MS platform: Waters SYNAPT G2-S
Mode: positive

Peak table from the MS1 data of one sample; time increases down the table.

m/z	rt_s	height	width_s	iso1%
724.341	512	2.5e2	9	-
613.180	512	2.2e2	42	-
280.094	512	2.2e2	22	-
312.361	512	1.7e2	16	-
688.205	514	2.1e2	6	-
779.144	516	2.4e2	17	-
536.169	516	2.2e2	7	-
227.107	516	2.1e2	19	-
231.064	516	1.7e2	10	-
416.035	516	1.7e2	12	-
306.300	518	3.3e2	9	-
837.238	518	2.8e2	9	-
724.332	518	2.8e2	7	-
528.510	518	2.4e2	30	-
430.159	518	2.3e2	11	-
112.050	518	1.8e2	24	-
269.302	519	3.9e2	24	-
659.225	519	2.6e2	13	-
488.506	519	1.8e2	30	-
178.949	520	2.5e2	4	-
346.309	520	1.8e2	28	-
242.285	521	2.1e2	8	-
418.243	521	1.9e2	16	-
424.200	521	1.8e2	9	-
352.213	521	1.7e2	20	-
275.105	522	3.7e2	36	-
173.080	522	2.6e2	14	-
792.362	522	1.7e2	34	-
168.047	523	2.7e2	14	-
385.147	523	2.4e2	28	-
705.132	523	1.8e2	16	-
376.352	523	1.7e2	13	-
688.203	524	3.0e2	8	-
129.138	524	2.8e2	44	-
226.144	524	2.4e2	6	-
535.237	524	2.4e2	8	-
300.111	524	2.3e2	7	-
831.294	524	2.3e2	13	48
310.166	524	2.2e2	18	-
389.395	524	2.1e2	17	-
286.308	524	1.7e2	4	-
381.144	525	1.9e2	12	-
363.369	526	2.8e2	32	-
152.069	526	2.1e2	12	-
729.287	526	2.0e2	26	-
181.169	527	1.9e2	21	-
345.150	528	2.4e2	5	-
326.372	528	2.2e2	8	-
154.085	528	2.1e2	23	-
173.077	528	2.0e2	9	-
810.381	529	2.2e2	5	-
449.199	529	2.0e2	9	-
231.065	530	2.7e2	7	-
112.112	532	3.5e2	11	-
356.068	532	2.0e2	19	-
111.091	534	3.2e2	41	-
402.406	534	2.8e2	38	-
255.133	534	2.5e2	8	-
265.113	534	2.3e2	8	-
359.122	535	4.1e2	23	-
724.330	535	3.1e2	15	-
613.178	535	3.1e2	38	-
550.618	535	2.9e2	14	-
643.253	535	2.6e2	39	-
538.159	535	2.5e2	22	-
212.850	535	1.8e2	35	-
386.119	535	1.8e2	17	-
528.509	536	3.0e2	15	-
815.326	536	2.9e2	16	-
537.161	536	2.7e2	14	-
209.173	536	2.5e2	13	-
281.093	536	2.4e2	9	-
837.226	537	2.9e2	5	-
217.103	537	2.7e2	29	-
530.525	537	2.5e2	43	-
831.298	538	4.4e2	16	38
227.109	538	3.0e2	23	-
170.128	538	2.8e2	21	-
281.088	538	2.6e2	21	-
487.159	539	4.6e2	9	-
570.593	539	2.2e2	16	-
543.126	539	2.2e2	7	-
288.086	539	2.1e2	13	-
325.110	539	2.0e2	6	-
186.073	539	1.8e2	22	-
366.412	539	1.7e2	10	-
368.422	539	1.7e2	11	-
439.170	540	5.1e2	29	-
285.333	540	4.2e2	27	-
275.102	540	3.8e2	12	-
729.289	540	2.3e2	20	-
392.244	540	2.3e2	38	-
230.137	540	2.1e2	23	-
209.153	540	1.9e2	18	-
527.152	540	1.8e2	13	-
659.227	541	5.3e2	10	32
487.154	541	5.2e2	22	42
573.189	541	4.4e2	28	-
745.264	541	4.3e2	22	-
226.179	541	3.6e2	11	-
799.239	541	3.5e2	16	79
170.080	541	3.5e2	5	-
471.182	541	3.1e2	18	-
149.024	541	2.6e2	28	-
230.142	541	2.3e2	10	-
418.238	541	2.3e2	12	-
316.085	541	2.2e2	14	-
269.303	542	3.8e2	12	-
234.181	542	2.9e2	13	-
213.072	542	2.4e2	7	-
164.091	542	2.1e2	7	-
356.070	542	2.0e2	16	-
555.180	542	1.9e2	16	-
309.217	542	1.8e2	12	-
186.057	542	1.7e2	13	-
319.124	543	1.7e2	5	-
385.144	544	5.0e2	23	-
557.214	544	4.1e2	18	-
429.085	544	3.5e2	5	-
402.093	544	3.4e2	5	-
172.106	544	2.4e2	11	-
811.369	544	1.9e2	16	-
472.447	544	1.7e2	13	-
446.132	545	4.4e2	13	-
430.159	545	2.8e2	22	-
745.271	545	2.6e2	9	68
247.164	545	1.7e2	11	-
573.192	546	5.2e2	8	-
836.243	546	3.8e2	4	-
281.046	546	3.1e2	5	-
335.339	546	2.8e2	36	-
269.300	546	2.8e2	7	-
424.197	546	2.5e2	19	-
552.257	546	2.5e2	4	-
116.070	546	2.2e2	10	-
779.141	546	2.1e2	10	-
148.087	546	2.1e2	7	-
170.092	546	2.0e2	13	-
614.477	546	1.9e2	8	-
173.079	546	1.8e2	8	-
689.189	547	1.9e2	19	-
341.016	548	2.6e2	8	-
132.101	548	2.1e2	17	-
242.282	548	2.0e2	45	-
354.283	548	2.0e2	23	-
725.337	548	1.8e2	21	-
331.058	548	1.8e2	11	-
764.210	548	1.8e2	10	-
228.088	548	1.8e2	15	-
446.138	551	2.8e2	15	-
346.309	551	2.4e2	23	-
327.380	551	1.7e2	8	-
536.157	552	3.3e2	10	-
258.275	552	2.5e2	9	-
252.107	553	4.3e2	12	-
240.232	553	4.3e2	18	-
124.088	553	4.0e2	9	-
345.153	553	2.9e2	22	-
781.142	553	1.7e2	19	-
638.304	554	4.1e2	5	-
516.543	554	2.8e2	7	-
363.163	554	2.3e2	8	-
763.217	555	3.4e2	9	-
212.091	555	2.6e2	7	-
182.081	555	2.4e2	15	-
277.126	555	2.0e2	4	-
326.376	556	4.8e2	45	-
174.885	556	3.0e2	6	-
811.368	556	2.2e2	5	-
210.110	556	1.8e2	15	-
252.111	557	3.7e2	9	-
801.248	557	2.6e2	6	-
280.095	557	2.6e2	17	-
168.047	557	2.2e2	23	-
584.471	557	2.2e2	9	-
155.070	557	2.1e2	21	-
283.130	557	1.8e2	11	-
487.154	558	4.7e2	4	-
196.869	558	2.9e2	6	-
152.057	558	2.9e2	13	-
551.632	558	2.7e2	8	-
268.262	558	2.5e2	12	-
168.068	558	2.4e2	6	-
622.302	558	2.3e2	13	-
337.141	558	2.2e2	9	-
125.107	558	1.8e2	17	-
313.137	558	1.8e2	7	-
385.145	559	4.7e2	20	-
281.048	559	3.9e2	15	-
283.127	559	3.2e2	15	-
212.842	559	2.1e2	16	-
488.317	559	2.0e2	5	-
186.059	559	2.0e2	8	-
230.137	559	2.0e2	7	-
449.196	559	1.9e2	13	-
310.200	559	1.7e2	14	-
688.197	560	4.3e2	23	-
550.627	560	3.0e2	18	-
423.195	563	4.2e2	21	36
281.087	563	2.4e2	5	-
112.112	563	2.0e2	15	-
306.304	564	4.9e2	47	-
146.165	565	1.9e2	14	-
389.396	566	3.4e2	9	-
269.302	566	3.4e2	17	-
175.119	566	1.8e2	15	-
430.158	566	1.8e2	12	-
659.227	567	3.7e2	13	-
401.214	567	2.9e2	18	-
402.408	567	2.5e2	16	-
130.086	568	3.6e2	13	-
294.174	568	2.9e2	10	-
402.099	568	2.0e2	10	-
226.179	569	3.9e2	4	-
530.527	569	2.3e2	21	-
471.180	570	3.8e2	20	-
213.073	570	2.3e2	13	-
186.073	570	1.9e2	8	-
422.470	570	1.8e2	10	-
316.085	571	2.6e2	8	-
381.147	571	2.2e2	5	-
210.112	571	2.1e2	19	-
816.328	571	2.1e2	9	-
366.407	571	2.1e2	20	-
327.380	571	1.9e2	8	-
376.098	571	1.9e2	13	-
487.152	572	3.4e2	14	-
831.300	572	3.1e2	7	-
359.122	572	2.7e2	20	-
265.115	572	1.8e2	10	-
534.253	572	1.7e2	14	-
729.287	574	3.6e2	10	-
227.110	574	3.5e2	22	-
745.267	574	3.5e2	21	-
171.148	574	3.2e2	15	-
275.105	574	2.8e2	18	-
212.851	574	1.9e2	25	-
780.147	574	1.7e2	12	-
112.050	575	3.3e2	5	-
799.239	575	2.6e2	21	-
643.255	575	2.2e2	16	-
255.132	576	2.3e2	6	-
536.264	576	1.8e2	6	-
659.219	577	2.5e2	9	-
199.178	577	2.2e2	17	-
209.173	577	1.9e2	6	-
378.854	578	1.8e2	10	-
285.333	579	5.1e2	19	-
230.244	579	3.8e2	21	-
181.169	579	2.3e2	16	-
318.916	580	4.0e2	16	-
763.212	580	2.9e2	15	51
238.917	581	3.9e2	9	-
420.894	581	3.7e2	15	-
293.094	581	3.5e2	6	-
358.873	581	3.0e2	7	-
492.769	581	2.7e2	12	-
476.795	582	4.9e2	17	-
256.926	582	4.1e2	16	-
293.097	582	3.9e2	7	-
528.511	582	2.7e2	14	-
332.884	582	2.3e2	16	-
801.242	582	2.2e2	12	-
556.790	582	2.1e2	14	-
551.630	582	1.8e2	12	-
176.960	583	3.6e2	10	-
173.079	583	2.7e2	9	-
392.245	583	2.5e2	10	-
536.167	583	2.4e2	18	-
142.947	583	2.2e2	11	-
689.193	583	1.9e2	8	-
318.883	584	3.9e2	11	-
420.897	584	3.5e2	8	-
160.060	584	3.3e2	9	-
200.997	584	2.8e2	13	-
500.859	584	2.4e2	10	-
146.080	584	2.1e2	25	-
125.070	584	1.8e2	12	-
386.945	584	1.7e2	8	-
298.883	586	2.1e2	23	-
268.262	586	2.0e2	16	-
340.863	586	1.9e2	14	-
355.068	587	4.5e2	10	-
364.965	587	4.2e2	11	17
536.161	588	4.5e2	12	-
438.843	588	3.7e2	10	-
725.340	588	2.3e2	5	-
560.798	588	2.1e2	16	-
340.929	588	1.7e2	13	-
460.821	589	2.0e2	6	-
388.388	590	4.3e2	9	-
538.817	590	3.0e2	18	-
613.180	590	2.8e2	91	-
236.927	590	2.4e2	3	-
522.842	590	2.4e2	12	-
442.877	590	2.0e2	35	-
212.091	592	3.5e2	5	-
415.032	592	2.8e2	14	-
237.151	592	1.7e2	5	-
614.480	592	1.7e2	33	-
418.240	593	2.5e2	3	-
196.877	593	2.3e2	33	-
184.059	593	2.0e2	9	-
402.921	593	2.0e2	27	-
396.828	593	1.9e2	18	-
423.192	594	2.7e2	13	-
242.282	594	2.2e2	15	-
503.103	594	1.7e2	20	-
354.284	595	2.2e2	6	-
205.118	595	1.8e2	10	-
182.190	596	3.2e2	13	-
536.154	596	1.7e2	7	-
340.900	597	3.7e2	31	-
837.227	597	2.5e2	24	-
144.101	597	2.1e2	15	-
129.102	597	1.9e2	24	-
638.304	599	2.7e2	10	-
364.967	599	2.4e2	12	-
356.872	599	2.2e2	24	-
534.246	599	2.2e2	4	-
180.903	599	2.1e2	23	-
530.524	599	2.0e2	9	-
801.241	599	2.0e2	8	-
745.269	599	1.9e2	21	-
551.624	600	1.9e2	11	-
275.106	600	1.8e2	11	-
326.377	601	5.3e2	10	-
341.016	601	3.0e2	27	-
234.908	601	2.2e2	25	-
474.464	601	2.1e2	14	-
429.088	601	2.0e2	35	-
376.355	602	2.7e2	7	-
237.154	602	2.4e2	16	-
132.101	602	2.2e2	28	-
173.080	602	2.2e2	38	-
537.162	602	2.1e2	57	-
638.298	603	4.2e2	41	-
171.148	603	4.1e2	10	-
538.159	603	2.4e2	20	-
763.212	604	3.5e2	29	-
283.125	604	3.4e2	7	-
557.211	604	2.3e2	7	-
210.112	604	2.3e2	9	-
194.155	604	2.0e2	6	-
186.023	604	1.8e2	9	-
800.245	605	3.0e2	13	-
724.345	605	2.0e2	6	-
729.292	605	1.8e2	17	-
488.316	605	1.7e2	44	-
209.173	605	1.7e2	10	-
528.512	606	2.5e2	10	-
799.246	606	2.0e2	16	-
230.138	606	2.0e2	32	-
324.927	607	3.2e2	20	-
154.085	607	3.1e2	8	-
356.873	607	2.4e2	5	-
275.103	607	2.4e2	15	-
252.105	607	1.7e2	9	-
175.118	608	2.6e2	7	-
187.126	608	2.0e2	39	-
269.303	609	4.9e2	11	-
318.923	609	2.7e2	8	-
242.283	609	2.1e2	7	-
217.103	610	2.8e2	5	-
512.411	610	2.1e2	7	-
837.234	611	3.3e2	14	-
552.262	611	2.3e2	48	-
335.341	612	2.1e2	15	-
643.261	612	2.1e2	16	-
308.186	612	1.9e2	8	-
537.164	612	1.9e2	5	-
535.235	615	1.7e2	13	-
396.828	615	1.7e2	7	-
530.526	616	2.5e2	13	-
275.106	616	2.1e2	9	-
253.153	616	2.0e2	12	-
665.577	616	1.9e2	25	-
340.929	617	1.9e2	7	-
831.292	617	1.8e2	15	71
689.197	618	2.3e2	15	-
312.363	618	2.1e2	12	-
392.244	618	2.0e2	18	-
133.063	619	3.0e2	12	-
186.020	619	2.9e2	25	-
639.300	619	1.7e2	32	-
534.253	620	2.1e2	10	-
836.244	621	4.9e2	6	-
236.927	621	3.3e2	4	-
348.323	621	3.3e2	7	-
309.164	621	2.5e2	31	-
471.183	622	2.5e2	9	-
374.338	622	2.0e2	26	-
268.262	623	2.4e2	6	-
439.171	623	2.0e2	11	-
356.068	623	1.9e2	17	-
688.201	624	3.9e2	23	-
764.635	624	1.7e2	7	-
255.133	625	2.7e2	7	-
537.160	625	1.9e2	29	-
836.224	626	3.4e2	20	-
